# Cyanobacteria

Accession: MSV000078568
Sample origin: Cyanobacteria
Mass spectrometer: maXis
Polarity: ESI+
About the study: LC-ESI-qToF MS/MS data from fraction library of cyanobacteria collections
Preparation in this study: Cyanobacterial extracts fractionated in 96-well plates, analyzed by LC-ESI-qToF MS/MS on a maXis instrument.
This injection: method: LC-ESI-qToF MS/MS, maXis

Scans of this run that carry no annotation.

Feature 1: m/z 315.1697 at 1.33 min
#m/z (Th)  Relative
121.060  0.262
159.959  0.283
162.972  1.000
172.057  0.324
179.958  0.441
180.982  0.331
209.102  0.297
216.972  0.317
233.218  0.297
234.984  0.262
236.053  0.310
237.111  0.303
240.108  0.393
240.991  0.289
245.076  0.338
254.996  0.289
256.017  0.338
256.906  0.317
257.979  0.310
273.949  0.276
281.292  0.338
296.095  0.269
297.106  0.269
298.150  0.338
312.966  0.283
313.075  0.269
313.166  0.297
313.209  0.972

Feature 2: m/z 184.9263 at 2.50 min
#m/z (Th)  Relative
87.890  0.197
97.967  0.674
98.959  0.178
105.035  0.193
112.953  0.174
114.937  0.197
115.961  0.170
123.043  0.174
125.095  0.216
125.984  0.186
140.068  0.167
141.958  1.000
142.958  0.178
143.993  0.201
144.992  0.250
146.981  0.182
147.029  0.186
151.078  0.182
159.972  0.186
160.009  0.163
161.002  0.186
162.005  0.167
162.904  0.193
163.115  0.182
164.000  0.254
165.991  0.178
167.103  0.174
175.216  0.216

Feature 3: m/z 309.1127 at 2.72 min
#m/z (Th)  Relative
59.938  0.110
119.043  0.100
140.068  0.098
144.072  0.116
149.067  0.112
170.960  0.102
172.117  0.102
186.953  0.102
193.082  0.466
194.091  0.118
207.098  0.153
209.074  0.112
215.118  0.104
219.169  0.134
223.102  0.100
230.963  0.150
231.094  0.100
233.113  0.159
235.086  0.112
249.013  0.114
250.093  0.110
251.122  0.171
259.129  0.130
277.103  0.100
277.137  0.157
290.147  0.134
297.099  0.108
307.150  1.000

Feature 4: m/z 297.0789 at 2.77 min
#m/z (Th)  Relative
95.050  0.144
101.002  0.141
147.113  0.110
151.105  0.112
155.074  0.115
163.132  0.112
164.115  0.112
166.871  0.112
167.111  0.137
179.083  0.112
193.089  0.110
212.777  0.164
217.127  0.141
219.097  1.000
220.099  0.234
225.193  0.122
233.771  0.149
235.179  0.120
237.112  0.112
243.134  0.107
247.145  0.120
251.058  0.188
265.109  0.124
265.148  0.115
278.132  0.129
279.087  0.112
295.150  0.161
295.174  0.171

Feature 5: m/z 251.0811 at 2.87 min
#m/z (Th)  Relative
91.056  0.252
105.069  0.454
121.038  0.210
121.064  0.237
123.083  0.248
133.103  0.218
135.077  0.897
137.133  0.210
143.106  0.214
153.968  0.210
155.105  0.210
161.095  0.363
164.082  0.298
165.090  0.225
175.107  0.344
175.145  0.363
177.123  0.256
187.106  0.275
187.151  0.221
199.155  0.260
201.133  0.221
219.081  0.237
221.106  0.237
233.147  0.702
235.169  0.393
237.087  0.202
249.115  0.302
249.142  1.000

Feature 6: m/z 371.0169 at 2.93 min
#m/z (Th)  Relative
112.077  0.078
119.080  0.118
149.100  0.095
163.119  0.089
165.089  0.108
173.125  0.080
175.144  0.080
186.951  0.087
191.139  0.091
193.085  0.146
197.114  0.103
233.218  0.081
249.141  0.108
250.138  0.080
263.062  0.080
291.155  1.000
292.157  0.275
293.166  0.118
294.096  0.122
307.127  0.080
308.119  0.079
313.094  0.126
322.120  0.084
331.077  0.091
332.146  0.094
369.064  0.393
369.153  0.340
369.349  0.209

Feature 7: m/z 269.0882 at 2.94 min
#m/z (Th)  Relative
65.983  0.210
96.089  0.196
105.069  0.449
109.119  0.196
123.109  0.196
127.073  0.214
138.092  0.203
143.081  0.189
145.075  0.185
145.099  0.214
153.094  0.210
163.071  0.295
163.109  0.334
165.089  0.189
167.105  0.196
171.113  0.270
175.143  0.206
207.136  0.288
215.143  0.238
226.102  0.224
227.006  0.203
231.133  0.431
233.156  0.281
251.120  0.192
251.191  0.199
252.078  0.189
252.171  0.206
267.156  1.000

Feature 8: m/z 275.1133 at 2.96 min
#m/z (Th)  Relative
107.086  0.055
119.091  0.097
128.081  0.050
132.962  0.062
155.084  0.061
159.118  0.054
165.024  0.052
165.091  0.070
173.135  0.059
177.126  0.060
185.104  0.049
186.958  0.076
189.123  0.051
199.110  0.057
202.128  0.054
207.094  0.049
211.042  0.062
216.038  0.062
220.066  0.059
229.009  0.079
229.119  0.060
230.083  0.060
231.141  0.104
235.179  0.055
238.108  0.055
249.252  0.054
273.108  0.101
273.145  1.000

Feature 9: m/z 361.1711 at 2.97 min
#m/z (Th)  Relative
116.981  0.152
131.087  0.218
135.078  0.141
162.102  0.184
165.121  0.155
168.100  0.181
173.134  0.210
174.062  0.172
175.106  0.161
176.079  0.172
193.120  0.155
200.086  0.213
207.098  0.161
219.119  0.155
220.128  0.192
221.006  0.175
223.126  0.141
232.089  0.195
237.111  0.147
243.106  0.141
247.145  0.141
257.150  0.164
272.081  0.147
315.077  0.141
325.123  0.158
333.184  0.147
359.178  0.192
359.217  1.000

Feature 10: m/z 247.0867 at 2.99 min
#m/z (Th)  Relative
95.046  0.574
103.051  0.532
107.088  0.766
116.056  0.521
123.078  0.989
124.988  0.617
135.081  0.628
141.052  0.532
147.080  0.606
149.095  0.585
157.096  0.830
159.086  0.532
159.118  0.872
161.102  0.542
165.085  0.564
165.123  0.564
174.140  0.617
180.030  0.542
190.054  0.532
190.137  0.564
199.082  0.596
199.119  0.606
203.145  1.000
207.134  0.787
226.045  0.553
227.105  0.574
245.088  0.564
245.116  0.787

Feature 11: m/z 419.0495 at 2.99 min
#m/z (Th)  Relative
107.083  0.079
111.042  0.081
119.043  0.081
156.034  0.086
185.100  0.090
185.146  0.079
189.125  0.121
202.064  0.142
209.151  0.125
235.118  0.108
251.084  0.089
288.178  0.081
289.148  0.079
302.193  0.089
310.166  0.089
316.131  0.128
327.651  0.082
337.198  0.296
338.198  0.110
341.145  0.089
341.653  0.081
343.138  0.092
357.223  0.081
377.230  0.092
398.245  0.084
417.124  1.000
417.184  0.150
417.225  0.205

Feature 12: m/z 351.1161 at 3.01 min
#m/z (Th)  Relative
119.085  0.242
127.071  0.183
133.065  0.145
140.000  0.128
140.139  0.130
149.059  0.192
149.094  0.133
163.070  0.189
173.128  0.189
175.110  0.171
197.114  0.185
203.150  0.137
205.158  0.181
233.111  0.242
233.150  0.149
235.094  1.000
236.094  0.293
247.012  0.156
273.146  0.234
274.145  0.335
275.159  0.396
277.103  0.168
279.173  0.141
317.172  0.141
320.134  0.160
331.184  0.156
349.161  0.278
349.192  0.533

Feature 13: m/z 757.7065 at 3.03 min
#m/z (Th)  Relative
147.003  0.095
184.958  0.987
185.967  0.118
186.956  1.000
187.962  0.253
199.060  0.095
228.063  0.097
247.068  0.116
272.078  0.094
280.172  0.105
293.148  0.106
321.207  0.131
339.102  0.097
370.905  0.140
371.086  0.095
372.903  0.121
376.215  0.115
377.227  0.182
389.931  0.092
391.214  0.132
393.221  0.139
394.214  0.110
406.189  0.094
414.202  0.102
415.207  0.111
571.885  0.124
573.883  0.165
755.841  0.578

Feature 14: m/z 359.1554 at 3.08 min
#m/z (Th)  Relative
108.051  0.158
128.059  0.155
131.085  0.155
149.099  0.179
156.094  0.158
159.075  0.256
163.112  0.167
169.100  0.155
171.989  0.152
206.103  0.164
217.083  0.164
223.042  0.167
225.163  0.158
231.063  0.286
233.075  0.295
241.049  0.158
252.128  0.155
263.130  0.173
275.160  0.366
279.171  0.333
283.077  0.167
285.183  0.152
287.085  0.375
289.121  0.173
326.107  0.155
356.939  0.155
357.084  1.000
357.202  0.315

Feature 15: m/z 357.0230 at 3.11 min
#m/z (Th)  Relative
95.087  0.091
105.074  0.095
145.097  0.077
147.121  0.088
149.094  0.083
152.063  0.077
158.132  0.086
166.058  0.088
177.085  0.113
179.106  0.144
185.208  0.096
191.106  0.083
215.044  0.080
230.077  0.080
230.102  0.088
247.136  0.091
255.126  0.077
273.149  0.150
275.160  0.421
276.164  0.138
279.207  0.091
291.192  0.082
299.143  0.082
316.101  0.082
340.190  0.089
355.073  1.000
355.163  0.108
355.189  0.168

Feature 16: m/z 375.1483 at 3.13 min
#m/z (Th)  Relative
107.083  0.146
123.105  0.112
145.097  0.121
149.068  0.140
177.087  0.136
189.060  0.112
191.105  0.153
193.093  0.133
219.098  0.299
231.133  0.123
233.115  0.201
256.995  0.606
257.116  0.123
257.999  0.135
259.127  0.349
261.145  0.218
297.144  0.163
299.156  0.148
303.117  0.118
317.142  0.120
333.019  0.288
337.199  0.116
339.187  0.133
357.197  0.343
359.219  0.323
373.081  0.391
373.154  0.155
373.197  1.000

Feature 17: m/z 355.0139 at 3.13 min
#m/z (Th)  Relative
105.073  0.106
136.084  0.127
151.074  0.098
151.115  0.102
154.082  0.115
159.118  0.180
163.125  0.115
167.114  0.096
179.072  0.108
197.097  0.102
197.120  0.102
203.151  0.095
215.142  0.123
218.154  0.098
233.112  0.102
271.124  0.096
273.146  0.354
275.161  1.000
276.168  0.170
279.197  0.100
301.219  0.104
315.049  0.108
317.212  0.098
335.219  0.170
350.917  0.096
353.064  0.650
353.192  0.206
353.230  0.508

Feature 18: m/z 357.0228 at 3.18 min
#m/z (Th)  Relative
99.039  0.081
107.089  0.084
123.080  0.070
125.059  0.070
137.095  0.070
143.104  0.072
161.040  0.076
161.092  0.073
161.128  0.104
162.100  0.080
175.106  0.117
187.114  0.075
193.156  0.072
215.100  0.076
220.087  0.077
263.159  0.130
275.093  0.072
275.160  0.851
276.163  0.238
279.154  0.122
298.040  0.072
314.192  0.120
317.151  0.077
322.081  0.072
327.150  0.080
354.239  0.102
355.085  1.000
355.185  0.101

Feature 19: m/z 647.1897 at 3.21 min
#m/z (Th)  Relative
219.062  0.640
220.066  0.049
261.071  0.065
275.159  0.049
277.102  0.048
319.150  0.112
335.146  1.000
336.148  0.178
337.155  0.040

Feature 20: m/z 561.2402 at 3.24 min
#m/z (Th)  Relative
143.107  0.344
149.058  0.337
150.073  0.331
184.051  0.350
243.127  0.458
261.143  0.510
267.109  0.331
273.142  0.325
300.125  0.331
302.969  0.344
311.176  0.325
315.170  0.337
319.153  0.388
321.196  0.433
329.176  0.497
333.210  0.401
335.141  0.446
341.187  0.331
345.200  0.331
361.203  0.452
378.240  0.446
385.222  0.592
389.125  0.337
428.243  0.401
429.255  0.471
445.255  0.408
527.337  0.458
559.326  1.000

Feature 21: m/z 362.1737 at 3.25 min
#m/z (Th)  Relative
135.120  0.135
147.115  0.246
156.109  0.131
157.100  0.160
175.072  0.126
179.102  1.000
180.106  0.194
182.118  0.176
201.134  0.129
205.081  0.309
218.131  0.138
227.180  0.129
229.116  0.154
242.121  0.142
243.134  0.628
261.049  0.165
281.101  0.133
281.180  0.151
286.071  0.156
293.103  0.135
320.010  0.131
329.202  0.160
341.204  0.169
343.225  0.192
344.136  0.129
344.229  0.501
345.223  0.131
360.217  0.138

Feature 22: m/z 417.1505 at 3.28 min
#m/z (Th)  Relative
93.089  0.326
105.067  0.342
167.034  0.398
167.072  0.326
168.077  0.357
179.065  0.505
187.071  0.280
193.089  0.270
208.102  0.275
219.103  0.270
229.110  0.270
247.130  0.270
261.078  0.480
275.118  0.306
279.102  0.469
301.169  0.362
303.149  0.372
323.186  0.337
330.175  0.607
333.162  0.979
334.169  0.301
335.181  0.357
339.099  0.286
342.983  0.291
371.183  0.326
401.233  0.347
415.091  0.663
415.209  1.000

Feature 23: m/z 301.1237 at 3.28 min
#m/z (Th)  Relative
93.072  0.225
119.083  0.335
121.101  0.381
134.984  0.271
141.069  0.246
143.076  0.343
145.097  0.538
147.115  0.237
157.101  0.513
162.971  0.415
171.117  0.428
173.129  0.267
197.127  0.441
199.148  0.649
200.152  0.483
201.162  0.229
241.197  0.246
257.186  0.305
259.167  0.348
261.047  0.470
263.043  0.318
265.200  0.242
285.221  0.428
286.222  0.250
287.246  0.259
299.122  1.000
299.164  0.322
299.201  0.398

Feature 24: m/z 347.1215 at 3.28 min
#m/z (Th)  Relative
99.047  0.281
107.050  0.260
121.097  0.336
126.099  0.230
149.091  0.208
153.053  0.221
157.095  0.213
161.098  0.213
162.135  0.243
167.974  0.234
170.092  0.238
171.080  0.413
176.079  0.221
183.091  0.243
190.090  0.289
211.135  0.243
215.082  0.213
241.128  0.311
247.129  0.783
265.141  0.238
274.110  0.243
299.167  0.319
307.261  0.213
309.154  0.230
329.060  0.221
329.125  0.260
345.169  1.000
345.234  0.600

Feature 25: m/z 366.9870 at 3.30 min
#m/z (Th)  Relative
121.098  0.073
135.114  0.062
147.117  0.082
150.999  0.099
153.054  0.054
161.130  0.062
181.122  0.187
207.100  0.054
229.119  0.059
247.131  0.190
248.135  0.079
255.003  0.057
261.044  0.071
263.049  0.059
269.114  1.000
270.115  0.138
271.119  0.050
287.124  0.514
288.073  0.104
288.128  0.071
329.055  0.168
330.061  0.062
331.075  0.071
332.072  0.067
364.187  0.059
365.153  0.049
365.190  0.167
365.230  0.124

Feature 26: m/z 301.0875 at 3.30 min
#m/z (Th)  Relative
53.981  0.231
105.073  0.240
107.083  0.401
113.097  0.227
117.012  0.248
119.088  0.227
130.080  0.227
142.078  0.422
147.115  0.219
157.100  1.000
163.115  0.405
171.115  0.265
173.130  0.231
181.121  0.603
199.150  0.285
227.164  0.240
242.111  0.265
257.150  0.417
261.041  0.326
261.079  0.306
262.060  0.231
263.051  0.223
266.930  0.244
267.083  0.256
285.180  0.355
299.129  0.368
299.161  0.273
299.203  0.422

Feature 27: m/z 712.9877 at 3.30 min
#m/z (Th)  Relative
269.114  0.296
270.117  0.046
287.124  0.089
367.051  0.996
368.053  0.191
369.049  1.000
370.051  0.214
371.062  0.051

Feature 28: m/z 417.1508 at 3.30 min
#m/z (Th)  Relative
145.067  0.267
173.079  0.272
183.086  0.272
184.956  0.415
189.124  0.328
201.077  0.272
207.099  0.287
216.105  0.277
230.132  0.262
234.122  0.462
247.127  0.441
248.117  0.313
276.885  0.298
285.144  0.328
293.131  0.467
300.132  0.344
327.057  0.380
330.180  0.328
331.186  0.267
337.104  0.369
340.101  0.272
371.182  0.657
379.216  0.298
399.213  0.693
401.226  0.385
403.244  0.262
415.096  0.837
415.209  1.000

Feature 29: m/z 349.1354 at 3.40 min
#m/z (Th)  Relative
111.042  0.076
119.087  0.159
121.100  0.147
127.037  0.136
135.078  0.125
135.114  0.079
147.113  0.109
149.056  0.087
153.049  0.108
164.975  0.085
169.092  0.077
173.129  0.147
184.127  0.086
192.073  0.077
193.095  0.080
203.027  0.080
220.060  0.077
229.123  0.166
234.152  0.099
247.132  1.000
248.135  0.243
252.758  0.093
257.149  0.159
258.155  0.102
262.154  0.082
303.194  0.079
329.056  0.220
347.183  0.392

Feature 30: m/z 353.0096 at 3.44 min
#m/z (Th)  Relative
95.083  0.353
103.053  0.391
108.091  0.353
121.102  0.353
145.096  0.481
149.057  0.579
157.101  0.353
159.120  0.376
177.135  0.466
181.102  0.368
185.103  0.444
197.097  0.361
204.151  0.368
213.132  0.383
232.141  0.429
255.178  0.391
271.124  0.459
273.147  1.000
275.161  0.421
299.186  0.353
305.253  0.459
311.066  0.609
313.074  0.391
315.076  0.383
317.179  0.511
350.196  0.391
351.180  0.752
351.213  0.677

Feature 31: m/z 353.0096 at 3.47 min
#m/z (Th)  Relative
95.081  0.354
105.071  0.582
128.037  0.310
133.102  0.342
181.121  0.335
205.014  0.329
213.132  0.335
216.102  0.335
227.134  0.430
228.987  0.392
233.112  0.443
242.932  0.316
245.154  0.329
259.086  0.424
267.096  0.348
273.008  0.348
273.145  1.000
273.186  0.405
274.152  0.481
275.156  0.487
284.160  0.430
287.230  0.323
291.193  0.329
307.241  0.361
313.054  0.538
319.201  0.424
350.198  0.930
351.164  0.563

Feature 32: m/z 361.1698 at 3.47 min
#m/z (Th)  Relative
109.102  0.177
143.091  0.180
145.108  0.174
159.118  0.183
163.838  0.186
164.064  0.250
165.075  0.174
165.111  0.189
167.082  0.256
171.110  0.238
178.125  0.177
215.136  0.180
217.163  0.180
241.122  0.302
242.204  0.210
243.096  0.210
259.057  0.226
259.159  0.195
281.109  0.174
287.155  0.183
297.182  0.235
317.167  0.177
318.176  0.168
319.185  0.213
321.137  0.189
341.220  0.271
359.217  1.000
361.166  0.207

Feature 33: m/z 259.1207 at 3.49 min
#m/z (Th)  Relative
119.083  0.522
130.964  0.338
142.089  0.401
146.095  0.280
149.133  0.338
155.002  0.287
156.094  0.312
160.112  0.306
162.133  0.369
168.087  0.357
170.113  0.280
171.114  0.510
174.141  0.414
179.960  0.268
182.108  0.268
197.972  0.312
198.959  0.293
199.143  1.000
201.164  0.561
213.129  0.268
220.170  0.268
223.043  0.389
229.026  0.350
229.140  0.280
239.141  0.344
243.140  0.280
247.118  0.261
257.150  0.599

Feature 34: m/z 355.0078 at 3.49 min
#m/z (Th)  Relative
111.876  0.084
121.102  0.085
135.111  0.074
143.037  0.076
163.074  0.072
165.125  0.074
185.089  0.115
199.108  0.113
201.163  0.072
207.136  0.082
210.156  0.078
212.064  0.075
231.138  0.101
233.091  0.071
239.104  0.072
239.169  0.072
243.056  0.075
249.183  0.074
255.034  0.078
273.143  0.269
275.161  0.082
280.155  0.076
302.097  0.075
311.062  0.078
313.056  0.115
325.167  0.076
353.069  1.000
353.175  0.125

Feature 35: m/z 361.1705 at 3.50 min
#m/z (Th)  Relative
109.100  0.128
118.881  0.120
133.099  0.124
147.034  0.111
147.115  0.161
151.108  0.122
157.100  0.182
159.079  0.201
164.072  0.109
177.060  0.113
183.116  0.111
195.035  0.124
197.047  0.116
206.129  0.161
209.113  0.109
211.144  0.124
216.102  0.124
247.132  0.116
257.133  0.180
273.139  0.113
281.052  0.118
297.175  0.109
301.154  0.124
315.240  0.120
343.226  0.141
344.235  0.246
359.143  0.176
359.220  1.000

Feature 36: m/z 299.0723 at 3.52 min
#m/z (Th)  Relative
91.052  0.206
109.096  0.291
121.100  0.391
142.075  0.333
144.089  0.203
158.104  0.206
159.117  0.509
175.144  0.206
187.106  0.367
197.122  0.258
198.109  0.185
198.140  0.251
201.132  0.276
201.161  0.239
219.170  0.261
238.143  0.264
247.166  0.233
255.139  0.249
257.120  0.279
259.092  0.200
259.167  1.000
260.166  0.436
275.133  0.200
281.069  0.309
281.094  0.258
293.142  0.333
297.065  0.200
297.086  0.273

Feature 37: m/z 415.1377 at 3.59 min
#m/z (Th)  Relative
107.085  0.308
133.091  0.287
147.080  0.292
151.078  0.303
171.074  0.292
174.102  0.314
187.125  0.303
211.130  0.324
219.095  0.415
243.098  0.314
244.158  0.292
255.136  0.292
273.147  0.627
275.125  0.542
293.765  0.314
294.099  0.308
301.139  0.457
331.095  0.362
333.164  0.409
337.077  0.303
339.187  0.441
348.707  0.292
369.156  0.590
379.139  0.303
399.213  0.383
413.091  0.404
413.184  0.585
413.267  1.000

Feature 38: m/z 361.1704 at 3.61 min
#m/z (Th)  Relative
95.083  0.118
139.072  0.122
141.064  0.131
144.091  0.096
147.115  0.153
153.088  0.146
166.079  0.096
181.123  0.134
185.101  0.098
185.128  0.152
192.115  0.096
197.077  0.129
203.105  0.150
226.945  0.106
235.144  0.131
244.056  0.106
264.119  0.127
267.174  0.110
283.034  0.096
297.179  0.148
305.147  0.115
311.156  0.096
341.168  0.127
341.200  0.256
343.220  0.214
345.245  0.136
359.172  0.150
359.217  1.000

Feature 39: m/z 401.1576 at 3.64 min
#m/z (Th)  Relative
127.106  0.173
143.068  0.173
157.105  0.184
158.112  0.184
173.080  0.180
189.082  0.184
196.129  0.170
200.157  0.180
203.030  0.297
206.058  0.170
260.070  0.219
271.167  0.184
280.975  0.201
295.083  0.170
299.203  0.173
303.129  0.311
319.147  0.276
319.190  0.276
320.188  0.399
320.947  0.177
321.154  0.254
347.119  0.675
359.222  0.272
360.041  0.240
378.171  0.184
399.094  0.838
399.213  1.000
399.354  0.219

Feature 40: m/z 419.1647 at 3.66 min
#m/z (Th)  Relative
119.089  0.143
129.061  0.136
151.079  0.143
167.070  0.192
171.129  0.150
173.960  0.140
175.836  0.148
229.101  0.131
231.132  0.185
233.157  0.131
235.133  0.126
255.138  0.176
263.135  0.138
275.139  0.185
337.184  0.136
339.200  0.133
341.097  0.136
355.145  0.169
361.244  0.145
371.178  0.281
377.096  0.129
381.217  0.138
399.191  0.157
400.217  0.206
402.224  0.190
416.210  0.267
417.173  0.176
417.222  1.000

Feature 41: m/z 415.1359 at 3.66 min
#m/z (Th)  Relative
105.067  0.617
117.072  0.564
139.034  0.500
184.953  0.776
193.089  0.607
201.053  0.500
205.980  0.638
215.106  0.574
223.117  0.617
223.168  0.532
229.152  0.713
247.124  0.585
249.142  0.532
259.172  0.553
263.169  0.564
264.064  0.532
277.137  0.574
279.114  0.532
301.167  0.500
313.135  0.511
318.211  0.532
332.199  0.564
337.063  1.000
354.733  0.596
369.048  0.500
379.321  0.521
395.300  0.574
413.259  0.851

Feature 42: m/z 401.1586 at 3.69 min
#m/z (Th)  Relative
136.047  0.106
178.139  0.108
183.098  0.116
197.097  0.112
213.129  0.124
238.256  0.110
255.116  0.118
255.807  0.118
257.166  0.139
260.171  0.120
276.136  0.126
317.164  0.126
319.186  0.222
320.187  0.135
321.214  0.116
323.164  0.106
323.223  0.122
325.142  0.108
338.182  0.122
344.036  0.106
345.233  0.180
359.161  0.110
367.082  0.112
382.202  0.108
383.218  0.128
398.201  0.176
399.097  0.120
399.212  1.000

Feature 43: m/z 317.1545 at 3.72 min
#m/z (Th)  Relative
105.071  0.073
130.076  0.074
133.096  0.133
135.079  0.104
153.064  0.092
161.130  0.073
172.130  0.074
173.131  0.125
185.131  0.080
189.124  0.126
191.005  0.085
193.136  0.074
215.140  0.089
233.155  0.102
236.138  0.082
239.161  1.000
239.209  0.073
240.167  0.197
242.120  0.080
245.117  0.077
253.223  0.073
257.178  0.096
287.203  0.082
290.341  0.074
299.197  0.116
315.080  0.097
315.168  0.094
315.219  0.216

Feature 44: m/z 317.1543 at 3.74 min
#m/z (Th)  Relative
51.008  0.067
131.090  0.074
135.084  0.058
141.071  0.105
152.975  0.070
157.099  0.060
159.115  0.068
165.073  0.081
179.963  0.061
187.152  0.107
194.103  0.067
203.146  0.065
207.122  0.059
209.096  0.059
215.095  0.059
223.111  0.065
223.168  0.069
233.073  0.060
239.161  1.000
240.161  0.172
279.191  0.099
281.188  0.103
283.198  0.062
287.166  0.060
299.197  0.151
315.112  0.060
315.189  0.132
315.227  0.335

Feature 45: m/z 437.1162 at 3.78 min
#m/z (Th)  Relative
95.046  0.293
135.047  0.347
186.962  0.359
187.956  0.479
223.090  0.293
237.072  0.293
252.111  0.287
255.147  0.311
272.111  0.287
313.075  0.407
317.170  0.365
344.100  0.449
356.159  0.305
357.094  0.401
357.204  0.491
359.228  0.323
361.234  1.000
362.241  0.527
371.165  0.317
375.166  0.329
385.265  0.311
399.111  0.353
401.233  0.335
434.069  0.521
434.274  0.389
435.010  0.377
435.078  0.311
435.289  0.467

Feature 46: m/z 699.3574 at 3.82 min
#m/z (Th)  Relative
188.101  0.054
191.108  0.041
257.155  0.052
331.188  0.059
343.228  0.052
345.236  0.083
358.205  0.041
359.222  0.100
361.233  1.000
362.237  0.399
380.147  0.043
437.200  0.108

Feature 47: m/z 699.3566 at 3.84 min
#m/z (Th)  Relative
133.056  0.062
159.089  0.073
189.126  0.067
190.129  0.063
226.950  0.061
243.090  0.067
245.079  0.063
269.083  0.061
275.195  0.065
279.121  0.077
289.196  0.086
316.765  0.071
322.281  0.078
346.246  0.070
349.193  0.069
356.192  0.082
357.208  0.123
359.225  0.110
360.229  0.065
361.233  1.000
362.237  0.343
363.155  0.070
363.204  0.063
392.142  0.079
501.707  0.074
576.234  0.061
583.161  0.061
670.755  0.062

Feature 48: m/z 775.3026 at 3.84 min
#m/z (Th)  Relative
155.084  0.051
172.977  0.059
177.087  0.051
181.027  0.056
249.111  0.058
275.159  0.051
315.159  0.051
317.123  0.051
320.245  0.055
357.206  0.081
361.232  0.056
361.306  0.059
399.215  0.124
401.231  0.180
411.199  0.054
428.262  0.060
431.199  0.054
437.193  1.000
438.192  0.403
439.205  0.080
442.301  0.052
465.118  0.059
577.337  0.064
612.190  0.060
624.073  0.052
644.286  0.065
736.102  0.065
760.387  0.057

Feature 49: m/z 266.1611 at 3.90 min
#m/z (Th)  Relative
123.083  0.468
132.999  0.476
133.095  0.341
135.114  0.333
145.098  0.349
149.094  0.428
161.096  0.373
161.135  0.437
169.100  0.333
171.114  0.437
172.060  0.428
186.084  0.341
187.098  0.325
191.142  0.373
192.062  0.540
198.889  0.381
213.132  0.397
219.176  0.420
224.934  0.333
225.017  0.381
225.041  0.373
231.128  0.484
233.151  0.357
234.167  0.444
243.053  0.563
245.039  0.357
249.145  0.762
264.125  1.000

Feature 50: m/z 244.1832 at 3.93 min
#m/z (Th)  Relative
95.083  0.108
99.081  0.108
109.097  0.143
113.055  0.083
123.114  0.078
127.070  0.078
130.960  0.083
152.987  0.107
155.082  0.072
159.117  0.087
161.905  0.089
165.088  0.103
168.994  0.080
183.030  0.072
183.173  0.246
184.178  0.071
196.054  0.085
201.061  0.098
207.170  0.083
217.083  0.107
225.101  0.094
225.184  0.074
226.191  0.098
226.215  0.166
227.199  1.000
228.201  0.287
230.833  0.101
242.039  0.085

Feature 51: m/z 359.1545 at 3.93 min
#m/z (Th)  Relative
56.915  0.224
99.043  0.238
105.072  0.243
109.104  0.248
121.075  0.291
147.077  0.233
153.128  0.233
167.083  0.329
172.997  0.271
178.083  0.219
187.148  0.252
205.164  0.248
211.147  0.229
220.063  0.229
225.122  0.229
225.155  0.257
226.956  0.229
233.161  0.276
237.155  0.248
245.148  0.233
252.184  0.238
259.124  0.343
300.174  0.238
319.106  0.243
325.213  0.224
352.189  0.219
357.083  0.419
357.203  1.000
